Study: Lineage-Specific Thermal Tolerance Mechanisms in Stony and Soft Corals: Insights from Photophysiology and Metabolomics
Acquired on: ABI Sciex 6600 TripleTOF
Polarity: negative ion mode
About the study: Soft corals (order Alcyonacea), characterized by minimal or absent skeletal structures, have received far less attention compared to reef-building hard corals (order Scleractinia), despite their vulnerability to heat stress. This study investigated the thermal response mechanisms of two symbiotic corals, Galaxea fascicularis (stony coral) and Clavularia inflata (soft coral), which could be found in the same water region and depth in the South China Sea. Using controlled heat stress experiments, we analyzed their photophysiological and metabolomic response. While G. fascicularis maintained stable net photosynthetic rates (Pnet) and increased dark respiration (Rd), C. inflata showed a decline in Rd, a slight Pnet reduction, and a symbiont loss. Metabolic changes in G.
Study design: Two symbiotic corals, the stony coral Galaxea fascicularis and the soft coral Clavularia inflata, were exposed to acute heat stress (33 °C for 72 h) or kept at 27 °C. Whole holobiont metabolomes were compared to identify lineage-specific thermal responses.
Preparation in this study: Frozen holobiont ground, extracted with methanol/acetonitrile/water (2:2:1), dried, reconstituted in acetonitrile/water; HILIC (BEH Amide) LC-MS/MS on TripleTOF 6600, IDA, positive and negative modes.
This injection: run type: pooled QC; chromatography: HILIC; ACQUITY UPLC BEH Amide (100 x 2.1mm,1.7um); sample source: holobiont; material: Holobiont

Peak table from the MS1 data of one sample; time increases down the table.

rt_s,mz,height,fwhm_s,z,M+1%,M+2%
70,136.015,1.4e6,32,-,-,-
70,476.315,1.3e6,5,-,-,-
70,351.254,1.1e6,3,-,-,-
70,981.721,1.1e6,6,-,-,-
71,524.189,1.5e7,10,1,22,-
71,594.342,1.4e7,9,1,28,-
71,550.315,1.2e7,13,1,32,-
71,505.203,1.2e7,9,1,34,-
71,91.030,9.9e6,14,-,-,-
71,79.957,6.4e6,47,-,-,-
71,269.212,6.0e6,7,-,-,-
71,322.104,2.2e6,7,-,-,-
71,185.010,1.8e6,30,-,-,-
71,94.030,1.6e6,19,-,-,-
71,805.514,1.6e6,9,-,-,-
71,229.181,1.5e6,5,-,-,-
71,280.083,1.5e6,16,-,-,-
71,819.530,1.4e7,11,-,-,-
71,168.030,6.7e6,22,-,-,-
71,110.025,5.4e6,15,-,-,-
71,634.473,4.3e6,9,1,42,-
71,140.986,4.3e6,43,-,-,-
71,251.166,3.0e6,7,-,-,-
71,579.285,3.0e6,17,-,-,-
71,250.072,2.9e6,11,-,-,-
71,110.000,2.7e6,18,-,-,-
71,834.549,2.2e6,8,-,-,-
71,265.181,2.1e6,7,-,-,-
71,642.215,1.7e6,7,-,-,-
71,253.072,1.7e6,15,-,-,-
71,377.277,1.6e6,6,-,-,-
71,453.353,1.5e6,36,-,-,-
71,119.036,1.3e6,4,-,-,-
71,436.292,1.2e6,11,-,-,-
71,181.016,1.0e6,5,-,-,-
72,307.192,7.1e6,11,1,20,-
72,816.502,6.2e6,11,-,-,-
72,125.061,2.9e6,13,-,-,-
72,726.553,2.5e6,11,-,-,-
72,274.003,2.4e6,20,-,-,-
72,580.222,2.0e6,9,-,-,-
72,566.311,1.9e6,8,-,-,-
72,247.073,1.7e6,14,-,-,-
72,136.004,1.6e6,8,-,-,-
72,224.057,1.4e6,14,-,-,-
72,466.365,1.4e6,18,-,-,-
72,494.178,1.3e6,7,-,-,-
72,119.025,1.1e6,43,-,-,-
72,126.020,1.1e6,8,-,-,-
72,179.046,1.1e6,25,-,-,-
73,116.025,9.9e6,59,-,-,-
73,124.040,7.8e6,23,-,-,-
73,79.030,6.9e6,14,-,-,-
73,311.223,4.4e6,7,-,-,-
73,124.972,4.0e6,26,-,-,-
73,104.025,2.8e6,12,-,-,-
73,980.717,2.7e6,5,-,-,-
73,114.934,2.7e6,17,-,-,-
73,82.041,2.4e6,14,-,-,-
73,161.995,2.3e6,32,-,-,-
73,188.399,2.1e6,14,-,-,-
73,161.036,1.7e6,9,-,-,-
73,249.077,1.6e6,11,-,-,-
73,952.687,1.4e6,8,-,-,-
73,193.062,1.4e6,24,-,-,-
73,115.051,1.3e6,13,-,-,-
73,138.971,1.3e6,14,-,-,-
73,445.270,1.2e6,7,-,-,-
73,574.433,8.9e6,9,1,42,-
73,309.207,7.2e6,9,1,25,-
73,461.290,2.0e6,11,-,-,-
73,102.010,1.8e6,36,-,-,-
73,281.176,1.5e6,5,-,-,-
74,117.019,1.5e7,3,-,-,-
74,791.499,1.5e7,13,1,45,-
74,481.158,4.2e6,9,-,-,-
74,106.005,4.0e6,77,-,-,-
74,92.014,3.3e6,22,-,-,-
74,771.518,2.6e6,9,-,-,-
74,193.051,2.5e6,19,-,-,-
74,814.486,2.2e6,9,-,-,-
74,267.197,2.0e6,6,-,-,-
74,167.108,1.4e6,6,-,-,-
74,246.077,1.1e6,5,-,-,-
74,142.041,9.1e5,5,-,-,-
75,379.252,9.5e6,11,1,13,-
75,817.513,7.0e6,11,1,42,-
75,820.533,7.0e6,11,1,33,-
75,337.035,6.0e6,12,-,-,-
75,384.105,3.5e6,11,-,-,-
75,391.180,2.8e6,7,-,-,-
75,337.239,2.3e6,6,-,-,-
75,767.329,2.2e6,8,1,51,-
75,751.504,1.9e6,11,-,-,-
75,289.181,1.2e6,14,-,-,-
75,295.980,1.0e6,5,-,-,-
75,815.499,1.2e7,11,-,-,-
75,793.514,9.7e6,13,1,43,15
75,551.164,2.5e6,8,-,-,-
75,331.192,2.4e6,18,-,-,-
75,80.002,1.5e6,5,-,-,-
75,124.999,1.2e6,5,-,-,-
75,84.009,1.1e6,34,-,-,-
75,390.167,9.2e5,7,-,-,-
75,779.498,6.8e5,5,-,-,-
76,321.109,8.7e6,13,1,14,-
76,73.029,5.8e6,11,-,-,-
76,311.187,5.5e6,5,-,-,-
76,477.172,1.7e6,7,-,-,-
76,161.011,1.4e6,45,-,-,-
76,761.451,1.3e6,9,-,-,-
76,724.233,1.1e6,7,-,-,-
77,428.131,1.5e7,7,1,20,-
77,213.052,6.0e6,9,-,-,-
77,99.009,5.4e6,15,-,-,-
77,383.109,2.9e6,8,-,-,-
77,613.201,2.7e6,12,-,-,-
77,599.184,1.8e6,9,-,-,-
77,949.593,1.2e6,11,-,-,-
77,435.289,5.7e6,12,-,-,-
77,389.164,4.9e6,11,-,-,-
77,789.483,3.6e6,13,-,-,-
77,537.148,1.9e6,10,-,-,-
77,401.120,1.6e6,8,-,-,-
77,271.058,8.1e5,3,-,-,-
78,137.036,1.2e7,8,-,-,-
78,128.968,8.1e6,86,-,-,-
78,196.062,7.9e6,10,1,11,-
78,525.238,3.6e6,19,-,-,-
78,240.052,3.1e6,11,-,-,-
78,139.059,2.3e6,21,-,-,-
78,757.503,2.0e6,15,1,46,-
78,900.642,1.9e6,15,1,51,-
78,156.030,1.9e6,26,-,-,-
78,496.133,1.7e6,7,-,-,-
78,388.152,1.2e6,6,-,-,-
78,486.250,9.9e5,24,-,-,-
78,236.031,9.5e5,6,-,-,-
78,163.051,9.4e5,18,-,-,-
79,207.045,6.8e6,14,-,-,-
79,264.088,5.6e6,13,-,-,-
79,243.071,8.7e5,7,-,-,-
79,392.110,8.7e5,20,-,-,-
79,176.010,8.5e5,21,-,-,-
79,988.617,8.1e5,7,-,-,-
79,692.460,7.6e6,10,1,43,10
79,199.134,7.1e6,5,-,-,-
79,180.034,3.3e6,13,-,-,-
79,93.021,2.1e6,102,-,-,-
79,85.054,1.6e6,13,-,-,-
79,84.831,1.5e6,8,-,-,-
79,845.583,1.2e6,11,-,-,-
79,85.166,7.5e5,7,-,-,-
80,130.041,4.1e6,57,-,-,-
80,637.429,1.1e6,9,-,-,-
80,334.068,1.0e6,15,-,-,-
80,167.046,1.0e6,21,-,-,-
80,739.457,1.0e6,11,-,-,-
80,231.088,9.5e5,19,-,-,-
80,717.385,9.0e5,7,-,-,-
81,125.036,1.1e7,7,-,-,-
81,155.046,8.5e6,17,-,-,-
81,678.444,4.3e6,9,1,40,-
81,125.996,3.4e6,15,-,-,-
81,141.031,3.1e6,10,-,-,-
81,303.099,3.0e6,23,-,-,-
81,185.043,2.0e6,17,-,-,-
81,922.581,1.0e6,15,-,-,-
81,572.418,9.3e5,5,-,-,-
81,123.020,8.9e5,5,-,-,-
81,656.231,8.5e5,5,-,-,-
81,144.057,8.2e5,5,-,-,-
81,189.031,7.2e5,5,-,-,-
81,288.073,7.1e6,20,-,-,-
81,276.088,3.9e6,17,-,-,-
81,844.580,2.4e6,10,-,-,-
81,403.136,1.7e6,12,-,-,-
81,113.058,1.5e6,15,-,-,-
81,192.042,1.3e6,22,-,-,-
81,857.604,1.1e6,34,-,-,-
81,899.627,1.1e6,17,-,-,-
81,751.467,1.1e6,10,-,-,-
81,222.052,1.0e6,17,-,-,-
81,395.129,1.0e6,11,-,-,-
81,164.010,8.5e5,4,-,-,-
81,439.354,7.5e5,3,-,-,-
81,347.187,6.9e5,7,-,-,-
81,630.322,6.7e5,6,-,-,-
82,306.083,1.5e7,21,-,-,-
82,737.452,6.3e6,13,1,48,-
82,582.379,1.9e6,12,-,-,-
82,610.405,1.2e6,10,-,-,-
82,830.566,1.1e6,13,-,-,-
82,188.021,1.0e6,37,-,-,-
82,436.274,9.0e5,11,-,-,-
82,444.126,9.0e5,7,-,-,-
82,234.016,8.2e5,5,-,-,-
82,584.376,8.0e5,8,-,-,-
82,246.077,7.7e5,4,-,-,-
82,181.026,7.5e5,15,-,-,-
83,627.303,5.2e6,18,1,35,-
83,197.057,2.5e6,20,-,-,-
83,747.519,1.5e6,19,-,-,-
83,177.031,1.1e6,17,-,-,-
83,526.242,9.5e5,11,-,-,-
83,153.067,1.4e6,13,-,-,-
83,85.008,8.5e5,4,-,-,-
83,86.001,8.4e5,11,-,-,-
83,749.533,7.7e5,11,-,-,-
84,1071.554,2.6e6,17,1,65,-
84,794.608,1.6e6,21,-,-,-
84,735.534,1.5e6,16,-,-,-
84,85.029,1.4e6,10,-,-,-
84,885.606,1.3e6,18,1,58,-
84,257.028,1.0e6,17,-,-,-
84,912.634,6.8e6,19,1,62,23
84,394.126,4.6e6,16,-,-,-
84,662.413,4.0e6,11,1,38,-
84,111.009,3.5e6,20,-,-,-
84,1073.568,2.9e6,16,1,69,-
84,315.197,2.6e6,7,-,-,-
84,308.973,1.3e6,9,-,-,-
84,271.207,1.2e6,5,-,-,-
84,123.009,1.0e6,10,-,-,-
84,615.180,9.5e5,9,-,-,-
84,182.997,8.2e5,5,-,-,-
84,495.101,8.1e5,6,-,-,-
84,85.007,7.1e5,7,-,-,-
85,333.207,7.3e6,7,1,21,-
85,129.019,6.2e6,32,-,-,-
85,195.103,6.1e6,14,1,16,-
85,184.025,4.0e6,13,-,-,-
85,310.971,1.2e6,11,-,-,-
85,229.181,1.2e6,4,-,-,-
85,548.408,7.9e5,8,-,-,-
86,512.128,1.4e6,9,-,-,-
86,1045.538,1.2e6,16,-,-,-
86,146.000,1.1e6,44,-,-,-
86,289.076,1.0e6,15,-,-,-
86,287.165,9.3e5,8,-,-,-
87,347.073,1.4e7,13,1,13,-
87,292.042,9.7e6,11,1,8,-
87,202.036,5.3e6,10,-,-,-
87,353.030,3.0e6,9,-,-,-
87,733.380,2.4e6,15,-,-,-
87,158.047,2.3e6,17,-,-,-
87,328.079,1.2e6,8,-,-,-
87,924.596,8.9e5,13,-,-,-
87,320.063,8.5e5,10,-,-,-
87,400.100,7.9e5,5,-,-,-
87,252.042,6.9e5,5,-,-,-
87,868.579,8.1e6,7,1,55,20
87,229.047,7.7e6,11,1,10,-
87,393.072,6.7e6,11,1,19,-
87,751.554,3.2e6,10,-,-,-
87,1047.552,2.2e6,16,-,-,-
87,567.159,1.7e6,9,-,-,-
87,267.020,9.6e5,10,-,-,-
87,177.990,6.7e5,10,-,-,-
88,351.218,1.3e7,9,1,23,-
88,91.030,5.2e6,10,-,-,-
88,650.413,1.3e6,11,-,-,-
88,112.004,1.3e6,19,-,-,-
88,189.005,1.2e6,40,-,-,-
88,786.530,1.1e6,5,-,-,-
88,1075.576,8.9e5,6,-,-,-
88,194.057,8.4e5,7,-,-,-
88,188.047,7.5e5,18,-,-,-
88,265.023,2.9e6,13,-,-,-
88,249.037,2.2e6,13,-,-,-
89,736.539,3.9e6,13,1,47,18
89,404.120,1.2e6,11,-,-,-
89,681.350,8.1e5,6,-,-,-
89,85.008,7.6e5,5,-,-,-
90,531.357,8.0e6,16,1,33,-
90,854.564,3.9e6,8,1,65,30
90,393.301,3.2e6,6,1,28,-
90,884.602,2.5e6,17,-,-,-
90,504.347,1.3e6,3,-,-,-
90,926.611,1.1e6,15,-,-,-
90,375.291,1.0e6,4,-,-,-
90,917.620,9.5e5,13,-,-,-
90,307.086,2.0e6,20,-,-,-
90,169.062,1.8e6,28,-,-,-
90,1048.557,1.3e6,16,1,81,-
90,209.021,1.0e6,24,-,-,-
90,277.057,9.7e5,6,-,-,-
90,795.611,9.1e5,16,-,-,-
90,709.516,8.8e5,19,-,-,-
91,708.508,8.7e5,9,-,-,-
91,898.579,8.6e5,11,-,-,-
92,304.068,1.0e7,11,1,12,-
92,305.176,4.1e6,22,-,-,-
92,151.040,2.2e6,11,-,-,-
92,916.616,1.5e6,11,-,-,-
92,779.583,1.0e6,16,-,-,-
92,629.195,2.0e6,15,1,31,-
92,898.625,1.9e6,18,-,-,-
92,319.067,9.5e5,3,-,-,-
92,206.046,7.7e5,20,-,-,-
92,426.342,7.2e5,15,-,-,-
93,517.342,7.4e6,9,1,29,-
93,80.965,4.9e6,17,-,-,-
93,197.082,2.8e6,11,-,-,-
93,278.078,1.2e6,18,-,-,-
93,164.010,7.0e5,9,-,-,-
94,200.057,8.0e6,18,1,10,-
94,138.020,6.1e6,26,-,-,-
94,447.135,3.1e6,9,1,23,-
94,629.318,2.5e6,20,1,37,-
94,490.332,1.8e6,9,-,-,-
94,609.350,1.5e6,9,-,-,-
94,734.383,1.2e6,13,-,-,-
94,94.005,1.2e6,24,-,-,-
94,420.142,1.1e6,22,-,-,-
94,488.315,8.9e5,9,-,-,-
94,492.145,8.6e5,11,-,-,-
94,278.053,7.2e5,7,-,-,-
94,169.087,1.8e6,11,-,-,-
94,183.103,1.2e6,6,-,-,-
94,603.251,1.1e6,17,-,-,-
94,97.004,9.7e5,24,-,-,-
94,144.032,9.5e5,36,-,-,-
94,145.016,9.4e5,30,-,-,-
94,115.030,8.9e5,27,-,-,-
94,265.083,8.0e5,13,-,-,-
94,171.049,7.1e5,13,-,-,-
94,156.057,7.0e5,9,-,-,-
95,137.036,1.2e7,10,1,7,-
95,250.072,4.1e6,15,-,-,-
95,421.273,2.4e6,9,-,-,-
95,380.110,2.4e6,18,-,-,-
95,399.106,1.4e6,34,-,-,-
95,690.444,1.3e6,14,-,-,-
95,271.057,1.3e6,20,-,-,-
95,123.020,1.3e6,15,-,-,-
95,951.571,1.1e6,15,-,-,-
95,86.001,1.0e6,9,-,-,-
95,518.370,8.7e5,9,-,-,-
95,341.085,8.1e5,15,-,-,-
96,230.067,2.7e6,20,-,-,-
96,177.041,1.3e6,12,-,-,-
96,279.233,1.2e6,10,-,-,-
96,133.052,1.1e6,30,-,-,-
96,173.036,8.9e5,20,-,-,-
96,211.134,8.1e5,4,-,-,-
96,151.026,6.9e5,9,-,-,-
96,566.347,1.5e6,8,-,-,-
96,359.223,1.1e6,6,-,-,-
96,741.520,1.1e6,9,-,-,-
96,283.192,1.1e6,18,-,-,-
96,165.092,9.7e5,11,-,-,-
96,199.062,9.6e5,13,-,-,-
96,323.187,8.9e5,10,-,-,-
96,238.073,8.5e5,34,-,-,-
97,242.067,1.1e7,14,1,13,-
97,100.999,3.9e6,13,-,-,-
97,165.014,2.7e6,17,-,-,-
97,138.003,2.5e6,16,-,-,-
97,491.322,2.4e6,7,-,-,-
97,837.613,2.3e6,9,1,55,-
97,115.051,1.5e6,12,-,-,-
97,668.413,9.2e5,13,-,-,-
97,222.078,8.9e5,9,-,-,-
97,545.199,8.9e5,9,-,-,-
97,97.041,8.8e5,21,-,-,-
97,148.015,7.7e5,7,-,-,-
98,255.233,8.3e6,9,1,21,-
98,230.103,5.2e6,22,-,-,-
98,552.282,4.5e6,7,-,-,-
98,554.298,3.3e6,5,1,25,-
98,137.011,2.5e6,17,-,-,-
98,301.217,2.3e6,10,-,-,-
98,935.577,2.0e6,11,1,51,-
98,534.329,1.9e6,6,-,-,-
98,551.344,1.4e6,5,-,-,-
98,532.386,1.3e6,20,-,-,-
98,366.094,1.1e6,9,-,-,-
98,124.999,1.1e6,36,-,-,-
98,547.271,1.0e6,5,-,-,-
98,261.099,1.0e6,16,-,-,-
98,322.923,8.9e5,11,-,-,-
98,227.068,8.6e5,13,-,-,-
98,474.299,7.7e5,9,-,-,-
98,139.051,7.3e5,11,-,-,-
98,275.202,1.3e7,7,1,20,-
98,253.093,7.2e6,7,-,-,-
98,216.088,6.8e6,18,1,12,-
98,539.290,5.0e6,10,1,31,-
98,489.310,4.8e6,9,1,30,-
98,462.300,3.2e6,18,1,23,-
98,273.186,3.2e6,7,-,-,-
98,571.312,2.6e6,6,-,-,-
98,854.629,2.0e6,10,1,56,-
98,109.041,2.0e6,24,-,-,-
98,277.217,1.5e6,9,-,-,-
98,281.176,1.0e6,24,-,-,-
98,253.217,1.0e6,7,-,-,-
98,229.196,9.3e5,5,-,-,-
98,753.563,7.5e5,12,-,-,-
